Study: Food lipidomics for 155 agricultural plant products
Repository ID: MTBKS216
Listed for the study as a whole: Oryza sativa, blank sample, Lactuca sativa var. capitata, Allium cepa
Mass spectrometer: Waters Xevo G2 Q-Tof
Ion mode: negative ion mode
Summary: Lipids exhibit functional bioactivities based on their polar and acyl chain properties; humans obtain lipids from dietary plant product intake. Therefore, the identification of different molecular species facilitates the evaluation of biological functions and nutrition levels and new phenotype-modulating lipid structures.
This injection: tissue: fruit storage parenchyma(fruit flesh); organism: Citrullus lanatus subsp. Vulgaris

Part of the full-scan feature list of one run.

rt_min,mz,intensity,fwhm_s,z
10.08,158.9658,2.1e2,2,-
10.10,123.0559,2.7e2,2,-
10.10,106.0423,2.5e2,4,-
10.10,160.8436,1.5e2,2,-
10.11,324.7094,2.2e2,3,-
10.11,137.0399,1.9e2,2,-
10.11,159.9778,1.5e2,2,-
10.12,324.7143,2.7e2,3,-
10.12,121.0402,2.5e2,2,-
10.12,127.0505,1.9e2,2,-
10.14,322.7185,3.0e2,2,-
10.14,123.0548,2.9e2,2,-
10.14,492.1079,2.5e2,3,-
10.14,197.8077,4.4e2,1,-
10.14,243.8966,2.6e2,3,-
10.15,671.4614,3.3e2,3,-
10.16,182.8331,3.4e2,2,-
10.16,124.0512,2.2e2,3,-
10.16,187.9443,1.8e2,3,-
10.16,123.0568,3.8e2,2,-
10.16,107.0233,1.9e2,2,-
10.16,148.0471,1.9e2,4,-
10.17,219.8470,5.2e2,3,-
10.17,142.8802,2.3e2,5,-
10.17,221.8394,1.6e2,2,-
10.17,693.4442,1.8e2,3,-
10.18,288.7519,1.6e2,3,-
10.18,191.8532,2.1e2,2,-
10.19,158.9728,3.8e2,2,-
10.19,485.2822,2.0e2,2,-
10.19,159.9734,1.7e2,2,-
10.19,110.0394,1.6e2,4,-
10.20,243.8971,3.6e2,1,-
10.20,121.0424,1.7e2,1,-
10.20,221.8471,2.2e2,2,-
10.21,243.9029,2.6e2,2,-
10.22,324.7093,2.5e2,2,-
10.22,148.0523,2.3e2,3,-
10.22,195.8102,5.5e2,3,-
10.22,299.2027,3.9e2,2,-
10.22,119.9467,2.3e2,3,-
10.22,318.7204,3.2e2,2,-
10.24,671.4677,4.4e2,1,-
10.24,257.8183,2.6e2,3,-
10.24,136.0531,1.6e2,6,-
10.25,142.8852,2.7e2,1,-
10.25,139.0067,1.9e2,2,-
10.25,121.0428,1.8e2,2,-
10.25,734.4631,1.5e2,4,-
10.26,221.8443,2.8e2,2,-
10.26,162.8911,2.0e2,3,-
10.27,137.0138,1.7e2,2,-
10.27,135.0416,1.6e2,2,-
10.27,130.0399,1.8e2,3,-
10.28,243.9005,2.8e2,1,-
10.28,669.4553,2.1e2,3,-
10.28,693.4520,1.5e2,2,-
10.29,181.9368,1.8e2,5,-
10.29,485.2839,1.7e2,2,-
10.29,320.7207,3.8e2,1,-
10.30,671.4698,3.5e2,2,-
10.30,432.6263,2.8e2,2,-
10.30,119.9436,1.5e2,2,-
10.31,322.7157,3.8e2,10,-
10.31,148.0489,3.1e2,1,-
10.31,142.8810,3.2e2,6,-
10.32,144.8820,4.4e2,7,-
10.32,221.8436,2.1e2,4,-
10.32,494.1011,1.6e2,2,-
10.32,216.8828,1.5e2,1,-
10.32,693.4430,2.2e2,3,-
10.32,255.8289,1.7e2,2,-
10.32,160.0498,1.5e2,4,-
10.33,243.8984,4.8e2,3,-
10.33,199.8055,3.8e2,4,-
10.33,195.8081,4.2e2,4,-
10.33,130.0416,2.0e2,4,-
10.34,197.8064,4.4e2,3,-
10.34,139.0050,1.7e2,1,-
10.34,197.8093,4.6e2,6,-
10.34,159.8910,2.2e2,2,-
10.35,159.9775,1.6e2,2,-
10.35,671.4753,2.7e2,2,-
10.36,257.8159,2.5e2,3,-
10.37,187.9430,3.0e2,4,-
10.37,121.0413,1.7e2,3,-
10.37,320.7159,4.6e2,5,-
10.37,157.9304,1.6e2,1,-
10.38,195.8129,4.1e2,2,-
10.38,322.7172,3.5e2,4,-
10.38,137.0068,2.5e2,1,-
10.38,231.9349,2.2e2,1,-
10.39,695.4599,3.6e2,2,-
10.40,187.9384,2.1e2,2,-
10.41,324.7162,2.9e2,1,-
10.41,130.9905,1.7e2,2,-
10.41,231.9302,2.3e2,2,-
10.42,134.0384,5.1e2,1,-
10.42,113.0007,1.9e2,3,-
10.42,671.4737,1.7e2,2,-
10.42,243.8941,1.6e2,4,-
10.43,127.0505,2.1e2,5,-
10.43,180.8623,1.5e2,2,-
10.43,195.8101,4.5e2,7,-
10.44,158.9745,5.5e2,3,-
10.44,219.8484,2.7e2,3,-
10.44,148.0497,1.9e2,3,-
10.44,255.8218,2.0e2,3,-
10.44,107.0217,1.8e2,3,-
10.45,150.0647,1.7e2,3,-
10.45,130.9916,2.2e2,3,-
10.45,106.0392,2.0e2,7,-
10.46,671.4692,4.0e2,3,-
10.46,120.0545,2.3e2,4,-
10.46,297.8710,1.6e2,2,-
10.47,182.8384,2.4e2,2,-
10.47,221.8434,1.8e2,2,-
10.48,144.8799,3.6e2,6,-
10.48,299.1992,4.9e2,2,-
10.49,245.8976,2.6e2,2,-
10.50,142.8842,2.1e2,4,-
10.51,199.8067,2.5e2,2,-
10.52,671.4870,1.8e2,2,-
10.53,136.0494,2.0e2,2,-
10.53,134.0382,2.2e2,1,-
10.53,162.8395,1.7e2,2,-
10.54,148.0504,1.7e2,3,-
10.54,136.0537,2.1e2,2,-
10.55,162.8926,2.2e2,4,-
10.55,320.7178,3.7e2,4,-
10.55,243.8974,3.0e2,4,-
10.55,485.2896,1.5e2,2,-
10.56,100.9318,5.5e2,1,-
10.56,671.4584,4.6e2,2,-
10.56,195.8111,4.2e2,3,-
10.56,101.9364,1.5e2,3,-
10.56,182.8369,2.0e2,2,-
10.56,127.0548,1.6e2,2,-
10.56,182.8577,1.5e2,2,-
10.57,121.0370,5.2e2,1,-
10.58,158.9740,2.9e2,4,-
10.58,134.0367,2.5e2,1,-
10.58,324.7104,1.9e2,2,-
10.58,669.4573,1.8e2,3,-
10.58,107.0222,1.7e2,4,-
10.58,136.0510,1.7e2,3,-
10.58,162.8388,1.6e2,2,-
10.59,157.0455,3.4e2,1,-
10.59,318.7174,2.0e2,2,-
10.59,187.9431,1.8e2,2,-
10.59,137.0246,2.5e2,3,-
10.60,123.0553,2.4e2,6,-
10.60,106.0422,2.1e2,4,-
10.61,134.0334,2.6e2,2,-
10.62,142.8807,4.3e2,5,-
10.62,221.8424,3.4e2,2,-
10.62,100.9280,2.8e2,2,-
10.62,199.8064,2.0e2,2,-
10.62,121.0403,1.7e2,1,-
10.63,130.9936,2.3e2,2,-
10.63,187.9399,2.0e2,1,-
10.63,158.9785,4.6e2,2,-
10.63,100.9334,4.1e2,3,-
10.64,299.1984,4.9e2,5,-
10.64,255.8248,2.1e2,3,-
10.64,197.8101,3.4e2,2,-
10.64,195.8128,2.7e2,2,-
10.64,130.0387,1.6e2,2,-
10.65,494.1168,2.0e2,2,-
10.65,137.0386,2.0e2,2,-
10.65,136.0474,1.6e2,3,-
10.66,671.4660,2.4e2,2,-
10.66,148.0508,1.8e2,2,-
10.67,157.9323,2.4e2,2,-
10.68,106.0371,3.2e2,2,-
10.68,180.8594,1.9e2,2,-
10.69,146.9644,5.0e2,9,-
10.69,245.8947,2.1e2,2,-
10.69,144.8835,2.6e2,2,-
10.69,221.8430,3.7e2,5,-
10.70,320.7185,4.9e2,3,-
10.71,322.7081,2.8e2,2,-
10.71,136.0467,2.1e2,3,-
10.71,695.4533,2.8e2,1,-
10.72,138.0190,2.3e2,2,-
10.72,123.0548,2.0e2,2,-
10.72,142.8790,1.8e2,3,-
10.72,106.0422,2.9e2,4,-
10.72,119.9447,2.4e2,2,-
10.74,164.8392,1.5e2,2,-
10.74,195.8140,4.2e2,3,-
10.74,134.0333,3.7e2,1,-
10.74,255.8161,2.7e2,2,-
10.75,142.8838,3.9e2,4,-
10.75,201.9566,2.2e2,3,-
10.75,106.0393,1.7e2,2,-
10.75,195.8074,4.3e2,2,-
10.75,123.0578,2.6e2,2,-
10.76,219.8493,4.1e2,2,-
10.76,134.0375,2.8e2,1,-
